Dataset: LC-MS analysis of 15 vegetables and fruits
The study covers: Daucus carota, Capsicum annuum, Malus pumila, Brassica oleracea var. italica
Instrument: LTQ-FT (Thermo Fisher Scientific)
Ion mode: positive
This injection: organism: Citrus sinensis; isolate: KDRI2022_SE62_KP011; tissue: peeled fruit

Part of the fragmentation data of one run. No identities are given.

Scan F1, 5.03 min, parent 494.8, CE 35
{"mz_array": [453.8, 471.6, 471.0], "intensity_array": [100, 7, 4]}

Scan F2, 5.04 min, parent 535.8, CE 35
{"mz_array": [513.6, 514.5, 240.2, 218.1, 499.7, 518.0, 527.3, 491.1, 350.4, 438.5, 233.1, 463.4, 489.8, 435.8, 508.3, 466.9, 520.0, 453.0], "intensity_array": [100, 23, 22, 20, 18, 16, 15, 14, 13, 12, 10, 9, 9, 9, 9, 9, 8, 8]}

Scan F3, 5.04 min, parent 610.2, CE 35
{"mz_array": [355.0, 592.3, 373.2, 267.0, 593.3, 281.1, 591.7, 401.4, 371.1], "intensity_array": [100, 39, 17, 15, 13, 9, 7, 5, 4]}

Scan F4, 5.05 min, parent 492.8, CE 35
{"mz_array": [451.8, 474.4, 469.5, 421.2, 433.5, 439.2, 447.3, 343.2, 462.4, 479.4, 463.3, 470.5], "intensity_array": [100, 20, 15, 11, 10, 10, 8, 7, 7, 5, 5, 5]}

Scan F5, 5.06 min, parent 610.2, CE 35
{"mz_array": [521.8, 303.2, 593.3, 539.5, 581.8, 355.1, 364.5, 567.5, 566.3, 356.3, 583.6, 465.2, 437.4, 532.1, 565.3, 271.3, 507.5, 461.5], "intensity_array": [100, 58, 50, 35, 16, 16, 16, 13, 11, 11, 11, 10, 9, 9, 8, 8, 8, 7]}

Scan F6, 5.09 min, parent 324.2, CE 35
{"mz_array": [268.1, 212.0], "intensity_array": [100, 4]}

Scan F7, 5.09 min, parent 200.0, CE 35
{"mz_array": [158.8], "intensity_array": [100]}

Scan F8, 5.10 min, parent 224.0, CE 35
{"mz_array": [182.9, 206.0, 200.8, 178.1, 208.1, 196.0, 207.1], "intensity_array": [100, 13, 7, 7, 5, 5, 4]}

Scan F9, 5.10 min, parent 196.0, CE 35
{"mz_array": [154.9, 178.0, 139.0, 168.0], "intensity_array": [100, 13, 8, 5]}

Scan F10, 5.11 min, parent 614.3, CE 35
{"mz_array": [306.5, 523.8, 305.4, 242.8, 307.4, 402.9, 319.5, 282.9, 268.9, 308.4, 573.1, 595.8, 597.7, 264.8, 522.5, 591.4, 573.8, 357.3], "intensity_array": [100, 53, 48, 45, 36, 31, 31, 28, 28, 26, 22, 22, 21, 19, 18, 16, 16, 15]}

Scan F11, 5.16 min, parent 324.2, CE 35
{"mz_array": [268.2], "intensity_array": [100]}

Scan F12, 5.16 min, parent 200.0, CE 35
{"mz_array": [158.8], "intensity_array": [100]}

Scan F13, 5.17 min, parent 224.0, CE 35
{"mz_array": [182.8, 206.0, 196.1, 207.3, 178.1, 200.8, 208.1], "intensity_array": [100, 14, 6, 6, 5, 5, 5]}

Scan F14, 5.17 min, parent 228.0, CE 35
{"mz_array": [186.8, 210.0], "intensity_array": [100, 5]}

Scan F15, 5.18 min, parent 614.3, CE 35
{"mz_array": [603.9, 596.4, 439.3, 541.8, 308.4, 595.6, 576.4, 597.4, 314.3, 307.4, 396.1, 306.1, 522.1, 447.7, 568.1, 283.2, 572.6, 257.8], "intensity_array": [100, 55, 54, 38, 37, 36, 25, 22, 22, 21, 21, 20, 18, 18, 17, 17, 16, 13]}

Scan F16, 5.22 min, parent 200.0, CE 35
{"mz_array": [158.9], "intensity_array": [100]}

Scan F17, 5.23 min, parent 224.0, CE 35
{"mz_array": [182.9, 206.0, 207.1, 196.1, 200.8, 164.1, 208.1], "intensity_array": [100, 15, 9, 8, 5, 5, 4]}

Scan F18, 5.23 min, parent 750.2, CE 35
{"mz_array": [677.8, 721.2, 726.7, 654.9, 676.8, 704.4, 749.9], "intensity_array": [100, 95, 83, 61, 61, 41, 26]}

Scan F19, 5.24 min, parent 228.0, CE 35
{"mz_array": [186.9, 210.1], "intensity_array": [100, 5]}

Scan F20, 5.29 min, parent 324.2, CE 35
{"mz_array": [268.1], "intensity_array": [100]}

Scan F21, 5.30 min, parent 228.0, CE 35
{"mz_array": [186.9, 210.0], "intensity_array": [100, 5]}

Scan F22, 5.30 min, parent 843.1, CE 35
{"mz_array": [819.6, 841.4, 783.6], "intensity_array": [100, 43, 30]}

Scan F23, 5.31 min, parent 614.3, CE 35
{"mz_array": [605.2, 596.8, 455.6, 357.1, 584.2, 308.2, 573.8, 577.7, 576.5, 495.8, 287.3, 410.9, 586.6, 381.2, 323.7, 349.2, 591.4, 567.9], "intensity_array": [100, 76, 69, 65, 57, 55, 53, 45, 38, 37, 35, 32, 32, 30, 30, 25, 23, 22]}

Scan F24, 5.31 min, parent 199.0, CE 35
{"mz_array": [180.9, 158.0, 96.9, 83.0, 120.9, 80.9, 69.0, 93.0, 94.9, 106.9, 110.9, 100.0, 163.0, 125.1, 128.1, 114.0, 72.0, 78.9], "intensity_array": [100, 87, 79, 79, 54, 45, 44, 39, 36, 35, 34, 32, 24, 24, 23, 21, 19, 18]}

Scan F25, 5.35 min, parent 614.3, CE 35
{"mz_array": [307.0, 584.1, 614.3, 593.4, 349.1, 452.8, 507.9, 455.4, 610.2, 341.3, 305.2, 439.1, 554.9, 596.6, 457.5, 473.0, 543.8, 590.0], "intensity_array": [100, 97, 84, 82, 58, 54, 47, 45, 41, 39, 39, 33, 27, 26, 20, 20, 19, 19]}

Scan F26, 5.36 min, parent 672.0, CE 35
{"mz_array": [661.0, 624.9, 513.1, 629.8, 671.8, 654.2, 444.1, 523.2, 371.2, 627.6, 308.6, 336.4, 380.9, 463.4, 629.0, 485.9, 648.0, 455.2], "intensity_array": [100, 40, 20, 18, 17, 16, 14, 14, 13, 11, 11, 11, 10, 10, 8, 8, 8, 5]}

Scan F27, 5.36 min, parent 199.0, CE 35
{"mz_array": [82.9, 157.9, 96.9, 181.0, 110.9, 106.9, 95.0, 68.9, 120.9, 80.8, 92.9, 114.0, 125.0, 99.9, 163.1, 128.0, 180.1, 152.9], "intensity_array": [100, 90, 83, 78, 58, 57, 54, 51, 43, 41, 37, 29, 27, 26, 24, 22, 20, 19]}

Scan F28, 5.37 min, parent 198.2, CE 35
{"mz_array": [82.8, 96.8, 121.0, 107.0, 95.0, 68.8, 156.5, 80.9, 180.0, 114.0, 93.0, 111.0, 99.9, 128.0, 124.9, 86.0, 66.8, 78.9], "intensity_array": [100, 89, 62, 56, 51, 49, 43, 43, 36, 34, 34, 28, 27, 26, 19, 16, 16, 16]}

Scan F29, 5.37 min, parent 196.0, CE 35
{"mz_array": [154.8, 138.9, 178.0, 138.0, 168.0, 175.5], "intensity_array": [100, 22, 18, 12, 9, 5]}

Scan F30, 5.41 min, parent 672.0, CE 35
{"mz_array": [567.3, 627.5, 549.5, 648.2, 649.2, 573.5, 655.2, 393.3, 469.1, 654.0, 625.7], "intensity_array": [100, 84, 69, 65, 60, 59, 54, 52, 32, 32, 22]}

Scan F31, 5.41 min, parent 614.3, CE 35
{"mz_array": [586.1, 308.6, 492.5, 395.0, 597.3, 550.5, 596.0, 381.4, 353.2, 205.2, 349.4, 456.2, 610.8, 552.9, 393.6, 287.0, 508.3, 579.8], "intensity_array": [100, 77, 62, 55, 42, 39, 37, 35, 34, 33, 28, 24, 24, 23, 19, 17, 17, 16]}

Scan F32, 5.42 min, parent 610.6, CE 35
{"mz_array": [594.5, 355.1, 267.1, 564.1, 542.6, 341.1, 539.0, 581.1, 568.6, 313.3, 327.3, 588.3, 589.8, 582.8, 593.2, 283.3, 586.9, 546.8], "intensity_array": [100, 77, 64, 54, 42, 33, 30, 29, 26, 23, 23, 21, 17, 12, 11, 11, 10, 9]}

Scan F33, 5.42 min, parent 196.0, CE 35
{"mz_array": [154.8, 139.0, 178.0, 138.0, 175.3, 168.1, 172.9], "intensity_array": [100, 20, 14, 11, 6, 6, 4]}

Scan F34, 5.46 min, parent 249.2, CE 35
{"mz_array": [173.0, 114.9, 230.9, 116.9, 203.0, 174.9, 100.8, 221.0, 193.1], "intensity_array": [100, 32, 17, 13, 12, 8, 6, 5, 4]}

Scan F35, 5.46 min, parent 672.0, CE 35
{"mz_array": [654.7, 653.8, 651.6, 393.2, 640.5, 363.5, 627.3, 671.9, 630.1, 607.7, 374.0, 630.8, 463.2, 567.0, 513.3, 492.8, 415.4, 355.4], "intensity_array": [100, 78, 55, 54, 50, 36, 32, 30, 28, 27, 26, 26, 16, 16, 16, 12, 12, 11]}

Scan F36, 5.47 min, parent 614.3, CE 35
{"mz_array": [307.6, 592.8, 597.3, 568.1, 602.4, 306.3, 333.5, 607.4, 415.5, 543.8, 570.4, 219.1, 596.6, 267.3, 301.3, 521.4, 205.1, 523.4], "intensity_array": [100, 33, 26, 24, 22, 21, 19, 19, 16, 15, 14, 14, 14, 12, 10, 9, 8, 8]}

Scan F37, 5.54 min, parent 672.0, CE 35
{"mz_array": [655.4, 567.1, 625.1, 626.1, 609.6, 358.9, 542.7, 630.6, 479.8, 613.2, 489.5, 463.2, 373.1, 299.2], "intensity_array": [100, 77, 47, 30, 24, 24, 21, 21, 20, 13, 12, 11, 11, 11]}

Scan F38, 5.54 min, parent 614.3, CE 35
{"mz_array": [597.4, 307.4, 572.9, 306.7, 599.2, 283.1, 596.2, 480.7, 333.4, 590.5, 399.3, 415.0, 323.2, 568.2, 508.8, 309.1, 552.9, 569.3], "intensity_array": [100, 78, 74, 63, 53, 38, 33, 32, 28, 28, 25, 20, 17, 16, 14, 13, 13, 12]}

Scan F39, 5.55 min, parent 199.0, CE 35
{"mz_array": [83.0, 96.9, 158.0, 181.1, 68.8, 121.0, 80.8, 111.0, 95.0, 107.0, 93.0, 100.0, 114.0, 163.1, 128.1, 85.9, 152.9, 135.0], "intensity_array": [100, 96, 87, 75, 53, 52, 51, 50, 47, 44, 40, 37, 29, 24, 21, 21, 20, 18]}

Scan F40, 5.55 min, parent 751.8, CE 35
{"mz_array": [740.2, 690.8, 751.5, 708.8, 712.5, 426.4, 727.0, 707.4, 706.6], "intensity_array": [100, 90, 50, 45, 43, 27, 26, 24, 11]}

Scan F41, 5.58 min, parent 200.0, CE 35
{"mz_array": [158.9], "intensity_array": [100]}

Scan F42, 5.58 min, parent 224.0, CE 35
{"mz_array": [182.9, 207.0, 205.9, 208.0, 200.9, 180.0], "intensity_array": [100, 19, 18, 12, 7, 5]}

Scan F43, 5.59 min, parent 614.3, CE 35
{"mz_array": [333.8, 571.0, 567.8, 597.5, 371.3, 305.2, 221.2, 466.3, 236.1, 362.2, 541.3, 450.5, 522.0, 350.8, 593.9, 357.0, 596.4, 388.5], "intensity_array": [100, 52, 32, 24, 24, 23, 20, 18, 14, 13, 13, 10, 8, 8, 6, 6, 5, 5]}

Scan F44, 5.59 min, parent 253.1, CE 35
{"mz_array": [235.0, 126.9, 207.1, 225.1, 193.0, 108.9, 151.0, 212.1, 195.0, 211.0, 217.1, 223.1, 253.1, 197.1, 179.0, 80.9], "intensity_array": [100, 77, 25, 13, 11, 11, 10, 8, 6, 6, 5, 5, 5, 5, 5, 5]}

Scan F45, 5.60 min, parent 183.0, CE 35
{"mz_array": [141.8], "intensity_array": [100]}

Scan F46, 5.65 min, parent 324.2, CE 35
{"mz_array": [268.2], "intensity_array": [100]}

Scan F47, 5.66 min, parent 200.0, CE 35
{"mz_array": [158.8], "intensity_array": [100]}

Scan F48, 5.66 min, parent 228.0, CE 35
{"mz_array": [186.9, 210.0], "intensity_array": [100, 6]}

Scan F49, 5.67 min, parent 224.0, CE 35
{"mz_array": [182.9, 206.0, 200.8, 207.1, 196.0, 208.1], "intensity_array": [100, 11, 8, 7, 6, 5]}

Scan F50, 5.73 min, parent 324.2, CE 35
{"mz_array": [268.1], "intensity_array": [100]}

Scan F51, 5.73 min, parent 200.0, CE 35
{"mz_array": [158.9], "intensity_array": [100]}

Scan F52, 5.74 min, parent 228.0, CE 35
{"mz_array": [186.8], "intensity_array": [100]}

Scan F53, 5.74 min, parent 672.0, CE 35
{"mz_array": [653.5, 641.8, 652.3, 640.5, 663.7, 629.7, 258.4, 503.1, 625.4, 630.6, 365.6, 626.1, 567.1, 603.0], "intensity_array": [100, 83, 72, 69, 67, 41, 36, 36, 28, 27, 27, 15, 14, 11]}

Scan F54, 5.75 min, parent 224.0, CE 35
{"mz_array": [182.8, 207.0, 206.1, 208.0, 200.8, 196.1, 178.0], "intensity_array": [100, 21, 12, 9, 8, 6, 4]}

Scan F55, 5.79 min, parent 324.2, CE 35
{"mz_array": [268.1], "intensity_array": [100]}

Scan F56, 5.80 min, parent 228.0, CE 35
{"mz_array": [186.9, 210.0], "intensity_array": [100, 5]}

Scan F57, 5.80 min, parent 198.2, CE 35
{"mz_array": [96.9, 83.0, 121.0, 80.9, 106.9, 93.0, 68.9, 94.9, 110.9, 128.0, 180.1, 157.0, 100.0, 113.9, 72.0, 78.9, 125.0, 156.0], "intensity_array": [100, 81, 60, 57, 46, 45, 44, 40, 36, 36, 35, 31, 31, 27, 24, 20, 20, 20]}

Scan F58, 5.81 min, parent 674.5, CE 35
{"mz_array": [620.0, 645.3, 648.9, 538.2, 654.8, 657.2, 421.0, 397.0, 637.8, 602.9], "intensity_array": [100, 73, 41, 36, 27, 18, 14, 12, 10, 5]}

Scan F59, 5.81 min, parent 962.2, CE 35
{"mz_array": [888.2, 890.8, 865.5], "intensity_array": [100, 85, 27]}

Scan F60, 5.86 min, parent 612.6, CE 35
{"mz_array": [253.1, 589.9, 369.1, 595.5, 567.0, 596.1, 305.1, 220.9, 325.1, 355.3, 515.2, 357.1, 358.0, 271.2, 551.4, 373.1, 213.3, 495.6], "intensity_array": [100, 89, 84, 77, 64, 62, 61, 54, 52, 48, 42, 42, 41, 34, 33, 27, 24, 23]}
